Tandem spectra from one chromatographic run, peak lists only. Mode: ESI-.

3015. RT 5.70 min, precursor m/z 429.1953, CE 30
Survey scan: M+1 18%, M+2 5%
100.9335; 100 | 157.0116; 11 | 99.9254; 10 | 293.1768; 6 | 116.9286; 6 | 172.9541; 6 | 409.1394; 4 | 357.9546; 4 | 309.1808; 4 | 298.0690; 4 | 89.0240; 4 | 76.9605; 3

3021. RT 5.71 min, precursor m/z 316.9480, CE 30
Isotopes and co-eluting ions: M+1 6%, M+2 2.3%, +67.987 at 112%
112.9855; 100

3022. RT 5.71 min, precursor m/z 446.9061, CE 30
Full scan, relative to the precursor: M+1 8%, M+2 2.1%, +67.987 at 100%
174.9560; 100 | 242.9439; 10 | 146.9608; 5

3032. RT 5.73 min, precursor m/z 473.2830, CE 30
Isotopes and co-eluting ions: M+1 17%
473.2825; 100 | 183.8368; 4 | 234.8192; 3 | 116.1213; 3

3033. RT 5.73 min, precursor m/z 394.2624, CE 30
130.0871; 100 | 145.9412; 78 | 189.9317; 68 | 131.0906; 46 | 370.0198; 35 | 176.0636; 33 | 293.8951; 32 | 241.1576; 29 | 295.1251; 27 | 198.1908; 25 | 182.0705; 25 | 102.0551; 23

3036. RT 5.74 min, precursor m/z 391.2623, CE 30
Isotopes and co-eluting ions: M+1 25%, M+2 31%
186.9293; 100 | 186.9389; 99 | 254.9268; 62 | 102.9566; 41 | 133.8306; 17 | 343.6569; 16 | 176.1640; 16 | 257.3141; 15 | 264.9698; 15 | 108.9316; 15 | 98.8731; 14

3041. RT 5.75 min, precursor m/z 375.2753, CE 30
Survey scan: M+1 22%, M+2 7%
102.9568; 100 | 112.9855; 22 | 291.0911; 11 | 359.1532; 11 | 167.9829; 4 | 83.0736; 4 | 177.9059; 4 | 131.9234; 4 | 146.1353; 4

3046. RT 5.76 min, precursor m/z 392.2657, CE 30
130.0873; 100 | 348.3263; 4 | 128.1078; 3

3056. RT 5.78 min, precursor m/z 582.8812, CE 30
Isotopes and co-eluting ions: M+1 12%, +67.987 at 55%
174.9561; 100 | 242.9436; 69 | 310.9305; 7 | 454.3398; 5 | 395.3614; 4 | 363.7792; 4 | 560.7032; 3 | 232.8723; 3 | 226.8458; 3

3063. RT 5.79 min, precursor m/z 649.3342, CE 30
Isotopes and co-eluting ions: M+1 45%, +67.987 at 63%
112.9855; 100 | 453.3376; 58 | 435.3268; 35 | 513.3586; 30 | 166.9673; 29 | 258.1486; 26 | 177.8067; 23

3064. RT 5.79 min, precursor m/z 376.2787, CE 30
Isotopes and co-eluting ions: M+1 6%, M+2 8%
208.9150; 100 | 219.1526; 91 | 83.1044; 84 | 342.9019; 81 | 293.1271; 80 | 157.0784; 78 | 246.7191; 76

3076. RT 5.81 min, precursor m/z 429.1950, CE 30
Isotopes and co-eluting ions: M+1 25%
100.9336; 100 | 99.9254; 18 | 236.1051; 13 | 406.8966; 6 | 185.8970; 5 | 145.9958; 5

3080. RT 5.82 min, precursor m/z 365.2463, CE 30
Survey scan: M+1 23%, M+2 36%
297.2437; 100 | 160.9759; 79 | 92.9278; 54 | 102.9569; 47 | 363.1573; 42 | 350.0567; 39 | 215.0574; 36 | 159.8495; 34 | 171.0743; 34

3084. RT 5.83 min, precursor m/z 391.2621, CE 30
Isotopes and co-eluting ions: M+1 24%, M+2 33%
186.9388; 100 | 186.9292; 77 | 254.9279; 42 | 102.9566; 20 | 189.8922; 9 | 148.9632; 8 | 197.1525; 8 | 367.4452; 7

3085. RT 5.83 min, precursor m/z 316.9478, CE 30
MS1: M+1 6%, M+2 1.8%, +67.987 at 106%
112.9855; 100

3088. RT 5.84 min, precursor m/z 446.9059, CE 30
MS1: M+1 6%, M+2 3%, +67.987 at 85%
174.9561; 100 | 242.9437; 8 | 146.9610; 6

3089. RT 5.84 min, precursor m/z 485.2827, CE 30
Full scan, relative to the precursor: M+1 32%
485.2843; 100 | 269.2486; 10 | 112.9854; 4 | 156.8951; 3 | 137.9120; 2 | 281.0232; 2 | 150.1664; 2 | 169.9509; 2

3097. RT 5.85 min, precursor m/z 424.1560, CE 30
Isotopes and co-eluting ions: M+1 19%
100.9335; 100 | 99.9257; 80 | 379.1581; 38 | 116.9283; 29 | 144.9234; 20 | 361.1479; 9 | 115.9203; 5 | 343.1381; 4 | 317.1579; 4 | 191.9537; 4 | 406.3773; 4 | 146.9427; 4 | 84.9383; 3

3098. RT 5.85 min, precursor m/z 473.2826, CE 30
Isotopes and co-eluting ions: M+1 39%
473.2827; 100 | 148.8344; 15 | 148.8492; 7 | 148.8705; 5 | 398.9822; 3

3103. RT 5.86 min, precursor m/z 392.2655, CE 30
130.0873; 100 | 348.3266; 5

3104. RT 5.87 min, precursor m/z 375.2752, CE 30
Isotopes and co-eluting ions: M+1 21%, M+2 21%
102.9567; 100 | 112.9855; 26 | 291.0911; 10 | 359.1545; 9 | 220.2282; 6 | 205.9258; 6 | 351.9843; 6 | 305.3575; 5

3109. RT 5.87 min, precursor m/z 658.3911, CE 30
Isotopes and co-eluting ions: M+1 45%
379.1584; 100 | 116.9283; 18 | 361.1470; 13 | 335.1683; 9 | 343.1371; 8 | 317.1581; 6 | 112.9854; 6 | 99.9256; 5 | 100.9332; 4 | 299.6821; 3 | 225.2306; 3 | 84.9384; 3 | 313.8656; 2 | 133.9566; 2 | 178.9666; 2 | 300.3531; 2 | 185.1471; 2

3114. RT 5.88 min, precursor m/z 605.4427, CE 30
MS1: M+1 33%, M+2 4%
605.4426; 100 | 148.8339; 42 | 112.9852; 34 | 293.2119; 27 | 311.2230; 22 | 148.8271; 19 | 148.8514; 19 | 148.8456; 15 | 148.8574; 14 | 148.8159; 14 | 148.8398; 13 | 211.1337; 12 | 148.8216; 12 | 310.2177; 9 | 425.1298; 9 | 219.0341; 8 | 170.9056; 8 | 255.8141; 8 | 222.7588; 8 | 393.6883; 8 | 288.7394; 7

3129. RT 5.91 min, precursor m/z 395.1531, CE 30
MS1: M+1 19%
363.1637; 100 | 146.9388; 38 | 174.9561; 34 | 100.9333; 28 | 102.9484; 18 | 345.1528; 17 | 190.9281; 16 | 277.2159; 8 | 191.9034; 8 | 365.0320; 7 | 112.9853; 7 | 80.9122; 6 | 183.8757; 6

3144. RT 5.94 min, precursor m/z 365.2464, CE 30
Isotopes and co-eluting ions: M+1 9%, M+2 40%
92.9277; 100 | 160.9756; 84 | 118.9557; 54 | 106.0447; 48 | 118.0403; 47 | 155.1425; 46 | 90.0160; 45

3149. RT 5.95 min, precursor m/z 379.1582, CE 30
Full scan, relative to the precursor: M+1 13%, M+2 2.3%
116.9284; 100 | 174.9561; 73 | 99.9258; 36 | 100.9336; 33 | 379.1584; 32 | 84.9387; 22 | 146.9612; 17 | 317.1580; 11 | 335.1685; 11 | 361.1479; 9 | 343.1367; 7

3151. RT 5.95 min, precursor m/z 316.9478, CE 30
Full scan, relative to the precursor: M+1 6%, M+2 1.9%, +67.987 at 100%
112.9855; 100

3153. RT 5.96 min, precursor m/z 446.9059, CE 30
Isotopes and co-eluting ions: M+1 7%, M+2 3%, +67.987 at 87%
174.9561; 100 | 242.9434; 8 | 146.9613; 5 | 379.1596; 2

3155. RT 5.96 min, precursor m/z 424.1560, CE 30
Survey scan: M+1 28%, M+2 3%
100.9336; 100 | 99.9257; 68 | 379.1586; 36 | 116.9284; 26 | 144.9230; 12 | 361.1481; 11 | 317.1585; 10 | 343.1371; 8 | 84.9384; 5 | 84.9905; 4 | 248.1768; 4 | 105.1255; 4 | 83.0007; 3 | 153.9402; 3

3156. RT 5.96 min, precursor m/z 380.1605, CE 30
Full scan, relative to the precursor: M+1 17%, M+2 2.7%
116.9285; 100 | 99.9257; 70 | 117.9285; 65 | 380.1606; 62 | 100.9335; 34 | 100.9256; 26 | 101.9333; 25 | 84.9384; 23 | 318.1601; 19 | 174.9563; 18 | 362.1511; 14 | 336.1712; 11 | 175.9590; 10 | 344.1388; 9 | 85.9383; 7 | 86.9542; 6 | 215.0390; 6 | 153.1212; 6 | 283.3070; 6 | 280.0718; 6 | 180.1253; 5

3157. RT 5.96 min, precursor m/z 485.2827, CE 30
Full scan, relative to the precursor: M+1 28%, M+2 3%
485.2841; 100 | 269.2490; 5 | 112.9853; 5 | 475.9321; 3 | 200.7657; 3 | 456.4672; 3 | 129.1229; 3 | 307.2427; 2 | 469.1347; 2

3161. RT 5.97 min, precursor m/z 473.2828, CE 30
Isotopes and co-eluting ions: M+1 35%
473.2818; 100 | 381.0747; 4 | 351.3515; 3 | 120.0903; 3 | 136.0331; 3 | 145.1265; 3 | 172.1035; 3

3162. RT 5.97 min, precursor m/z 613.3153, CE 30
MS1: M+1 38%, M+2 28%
148.8339; 100 | 174.9558; 23 | 409.1903; 23 | 298.1098; 19 | 165.2086; 15

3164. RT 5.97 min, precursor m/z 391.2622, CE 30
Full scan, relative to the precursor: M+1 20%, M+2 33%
186.9388; 100 | 186.9292; 76 | 254.9266; 38 | 102.9564; 36 | 254.9146; 18 | 112.9851; 13 | 109.0114; 12 | 97.8575; 11 | 197.9335; 10

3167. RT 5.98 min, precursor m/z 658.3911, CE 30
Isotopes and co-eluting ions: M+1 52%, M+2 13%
379.1584; 100 | 116.9284; 18 | 361.1482; 12 | 335.1689; 9 | 99.9253; 8 | 100.9334; 5 | 112.9854; 5 | 317.1578; 4 | 343.1381; 4 | 239.2575; 2 | 75.9023; 2 | 153.0533; 2 | 149.0703; 2

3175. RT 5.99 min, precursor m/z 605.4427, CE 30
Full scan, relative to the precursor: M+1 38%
605.4426; 100 | 112.9853; 36 | 293.2121; 33 | 211.1338; 20 | 311.2228; 10 | 521.2377; 9 | 248.9613; 9 | 499.8311; 8 | 433.2607; 8 | 442.3721; 8

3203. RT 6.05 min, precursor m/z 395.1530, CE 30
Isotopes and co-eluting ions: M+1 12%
363.1637; 100 | 146.9386; 37 | 174.9559; 30 | 190.9283; 20 | 100.9334; 14 | 345.1534; 13 | 102.9485; 11 | 277.2176; 10 | 273.0072; 10 | 90.0686; 9 | 374.6939; 8 | 143.0014; 7 | 92.9112; 7

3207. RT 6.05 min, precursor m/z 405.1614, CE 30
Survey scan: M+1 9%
125.9286; 100 | 99.9254; 77 | 80.9647; 29 | 265.2214; 27 | 391.8589; 27 | 97.8655; 25 | 81.0074; 24 | 188.8836; 23 | 85.0370; 22

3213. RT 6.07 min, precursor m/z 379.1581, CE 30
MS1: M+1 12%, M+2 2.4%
174.9561; 100 | 116.9284; 97 | 100.9335; 34 | 99.9257; 34 | 379.1582; 28 | 146.9611; 26 | 84.9386; 22 | 317.1573; 13 | 335.1697; 11 | 361.1475; 9 | 343.1382; 7 | 229.0176; 2 | 242.0050; 2

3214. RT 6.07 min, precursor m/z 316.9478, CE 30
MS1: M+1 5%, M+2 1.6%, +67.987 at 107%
112.9855; 100

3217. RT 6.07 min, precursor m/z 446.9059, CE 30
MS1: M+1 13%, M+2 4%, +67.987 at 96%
174.9560; 100 | 242.9439; 8 | 146.9610; 5

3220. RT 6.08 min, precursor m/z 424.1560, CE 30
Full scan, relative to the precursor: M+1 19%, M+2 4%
100.9336; 100 | 99.9257; 78 | 379.1588; 39 | 116.9283; 27 | 144.9231; 12 | 317.1576; 9 | 363.6608; 7 | 358.1255; 6 | 194.1646; 6 | 139.8756; 5

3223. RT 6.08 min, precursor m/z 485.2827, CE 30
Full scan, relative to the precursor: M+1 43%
485.2833; 100 | 112.9854; 9 | 207.9557; 6 | 436.1033; 5 | 243.1873; 5

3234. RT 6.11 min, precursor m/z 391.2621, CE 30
186.9292; 100 | 186.9388; 100 | 102.9567; 46 | 254.9280; 30 | 254.9151; 25 | 112.9854; 22 | 336.8185; 17 | 120.9236; 17 | 179.1451; 17 | 216.1168; 16 | 300.1378; 16 | 212.0317; 15

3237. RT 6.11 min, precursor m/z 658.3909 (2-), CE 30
379.1583; 100 | 173.4852; 25 | 112.9854; 12 | 248.9607; 8 | 102.1375; 7 | 909.5362; 7 | 331.5413; 7 | 194.2012; 7 | 283.1566; 7 | 1026.9305; 7 | 680.4543; 7 | 215.7687; 6 | 176.9842; 6 | 474.8142; 6 | 298.6943; 6 | 161.1668; 6 | 109.6118; 6 | 80.1760; 6 | 95.7875; 6 | 75.1285; 5

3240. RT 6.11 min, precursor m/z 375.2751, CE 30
102.9567; 100 | 112.9856; 21 | 314.3275; 4 | 373.3389; 3 | 151.1499; 3 | 95.1087; 3 | 165.1606; 3

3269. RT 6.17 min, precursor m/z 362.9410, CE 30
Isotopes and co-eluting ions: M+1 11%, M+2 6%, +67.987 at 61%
158.9787; 100 | 130.9838; 21 | 100.9336; 12 | 276.0256; 7 | 353.7076; 6 | 82.8942; 6

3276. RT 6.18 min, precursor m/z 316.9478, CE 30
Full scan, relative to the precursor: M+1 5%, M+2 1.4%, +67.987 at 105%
112.9855; 100 | 173.4921; 2

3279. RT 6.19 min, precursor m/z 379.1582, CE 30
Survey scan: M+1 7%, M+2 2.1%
174.9560; 100 | 116.9284; 33 | 146.9610; 24 | 99.9257; 14 | 379.1577; 12 | 100.9336; 9 | 84.9384; 7 | 361.1497; 3 | 335.1680; 3 | 343.1369; 3

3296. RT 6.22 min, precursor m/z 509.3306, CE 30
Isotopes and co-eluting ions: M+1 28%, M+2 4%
509.3308; 100 | 304.9139; 7 | 174.9557; 5 | 96.9598; 5 | 406.7729; 2 | 389.2841; 2 | 327.7167; 2

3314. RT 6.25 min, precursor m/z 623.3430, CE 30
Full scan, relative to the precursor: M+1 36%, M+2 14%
350.8439; 100 | 357.0897; 87 | 151.0398; 66 | 623.3508; 60 | 516.8171; 40 | 78.9588; 37 | 176.7952; 36 | 306.1734; 35 | 180.0378; 35 | 150.9578; 33 | 84.9454; 32 | 166.1626; 32

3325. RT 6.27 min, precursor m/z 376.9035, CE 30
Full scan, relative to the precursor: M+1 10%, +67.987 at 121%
104.9538; 100 | 112.9852; 24 | 173.4860; 17 | 229.4876; 6 | 171.2442; 6 | 145.7579; 6 | 120.1231; 6 | 92.5875; 6

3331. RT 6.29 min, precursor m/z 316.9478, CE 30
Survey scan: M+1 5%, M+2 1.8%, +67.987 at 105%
112.9855; 100

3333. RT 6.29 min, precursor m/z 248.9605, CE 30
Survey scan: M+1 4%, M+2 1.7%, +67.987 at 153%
112.9855; 100 | 173.4857; 13 | 81.9526; 2 | 91.5442; 2 | 82.8655; 2 | 83.3493; 2 | 76.2743; 2

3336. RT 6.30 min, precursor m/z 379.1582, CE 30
174.9560; 100 | 116.9283; 24 | 146.9610; 22 | 379.1589; 10 | 99.9256; 9 | 100.9333; 7 | 84.9383; 5 | 335.1685; 4 | 361.1508; 3 | 317.1589; 3 | 341.8036; 2

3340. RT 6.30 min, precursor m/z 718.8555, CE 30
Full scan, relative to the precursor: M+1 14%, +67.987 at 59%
242.9437; 100 | 174.9559; 74 | 310.9312; 28 | 249.0597; 11 | 237.2774; 11 | 421.0050; 11 | 655.7288; 11 | 198.2046; 10 | 146.8365; 10 | 195.7942; 10 | 493.9520; 10

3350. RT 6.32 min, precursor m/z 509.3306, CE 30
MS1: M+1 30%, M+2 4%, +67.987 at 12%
509.3306; 100 | 304.9137; 9 | 174.9555; 5 | 309.3791; 3 | 257.9575; 3 | 82.1013; 3 | 165.0429; 3 | 238.2559; 3 | 228.1562; 3 | 463.7223; 3 | 130.0329; 3

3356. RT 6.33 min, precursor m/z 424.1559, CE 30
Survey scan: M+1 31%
100.9335; 100 | 99.9256; 57 | 379.1589; 46 | 116.9284; 38 | 144.9229; 19 | 361.1479; 12 | 195.7664; 8 | 93.1023; 8 | 96.9496; 7

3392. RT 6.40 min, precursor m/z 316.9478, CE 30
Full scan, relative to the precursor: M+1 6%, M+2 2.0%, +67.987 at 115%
112.9854; 100

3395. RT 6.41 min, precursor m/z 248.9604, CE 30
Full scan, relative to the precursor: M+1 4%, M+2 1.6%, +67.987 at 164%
112.9855; 100 | 173.4905; 11 | 165.5285; 3 | 90.8301; 2 | 154.4994; 2 | 160.4241; 2 | 142.3736; 2 | 162.3898; 2

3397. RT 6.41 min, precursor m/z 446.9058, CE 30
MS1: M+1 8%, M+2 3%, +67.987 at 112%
174.9560; 100 | 242.9438; 8 | 146.9607; 3

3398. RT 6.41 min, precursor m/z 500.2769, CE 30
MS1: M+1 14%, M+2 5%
500.2771; 100 | 284.2678; 42 | 283.2644; 21 | 79.9570; 3 | 420.3207; 2 | 80.9649; 2

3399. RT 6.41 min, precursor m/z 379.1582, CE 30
174.9560; 100 | 146.9610; 20 | 116.9283; 18 | 379.1599; 6 | 99.9255; 6 | 100.9333; 6 | 84.9385; 3 | 292.3574; 3 | 343.1371; 2 | 175.8351; 2 | 311.1681; 2 | 371.9976; 2 | 334.7147; 2 | 334.3038; 2 | 164.8889; 2

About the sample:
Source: Helicoverpa armigera
Acquired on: Thermo Fusion Tribrid Orbitrap
Preparation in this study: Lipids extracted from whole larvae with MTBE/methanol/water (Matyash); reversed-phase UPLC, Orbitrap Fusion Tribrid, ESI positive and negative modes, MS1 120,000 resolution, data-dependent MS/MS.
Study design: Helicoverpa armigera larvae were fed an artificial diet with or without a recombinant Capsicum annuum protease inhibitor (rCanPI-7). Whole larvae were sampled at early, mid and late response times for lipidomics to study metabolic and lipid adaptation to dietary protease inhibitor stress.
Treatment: artificial diet (control)
Medium: artificial diet
Method: negative mode
Material: whole larvae
Time: mid response (12-24 h)
Data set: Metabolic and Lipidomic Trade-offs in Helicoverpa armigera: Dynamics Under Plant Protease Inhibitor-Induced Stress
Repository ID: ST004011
